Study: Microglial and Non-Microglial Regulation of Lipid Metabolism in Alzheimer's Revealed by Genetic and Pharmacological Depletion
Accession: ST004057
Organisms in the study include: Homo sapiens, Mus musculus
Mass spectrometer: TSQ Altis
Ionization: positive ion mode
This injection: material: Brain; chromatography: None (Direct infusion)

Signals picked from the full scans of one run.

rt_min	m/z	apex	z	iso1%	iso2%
6.25	985.8	2.4e5	-	-	-
6.25	952.8	2.3e5	-	-	-
6.26	958.2	2.3e5	-	-	-
6.27	911.1	2.4e5	-	-	-
6.27	917.8	2.3e5	-	-	-
6.27	715.9	2.1e5	-	-	-
6.27	698.8	1.9e5	-	-	-
6.29	999.4	2.6e5	-	-	-
6.30	610.5	2.5e5	-	-	-
6.30	951.1	1.9e5	-	-	-
6.31	907.7	2.6e5	-	-	-
6.31	829.9	2.5e5	-	-	-
6.31	991.2	2.2e5	-	-	-
6.31	934.8	2.2e5	-	-	-
6.33	714.7	2.5e5	-	-	-
6.33	993.0	2.4e5	-	-	-
6.33	969.6	2.3e5	-	-	-
6.33	668.0	2.1e5	-	-	-
6.33	676.7	2.1e5	-	-	-
6.34	913.2	2.5e5	-	-	-
6.34	887.0	2.4e5	-	-	-
6.34	959.3	2.3e5	-	-	-
6.34	703.3	2.2e5	-	-	-
6.34	964.3	2.2e5	-	-	-
6.35	629.7	2.6e5	-	-	-
6.35	989.5	2.5e5	-	-	-
6.37	622.0	2.2e5	-	-	-
6.37	915.3	2.0e5	-	-	-
6.37	897.1	2.0e5	-	-	-
6.38	627.6	2.5e5	-	-	-
6.38	934.1	2.5e5	-	-	-
6.38	720.6	2.2e5	-	-	-
6.39	699.1	2.4e5	-	-	-
6.39	905.3	2.3e5	-	-	-
6.39	997.1	2.2e5	-	-	-
6.41	954.1	2.2e5	-	-	-
6.41	901.1	2.2e5	-	-	-
6.42	925.7	2.4e5	-	-	-
6.42	994.3	2.0e5	-	-	-
6.43	993.8	2.2e5	-	-	-
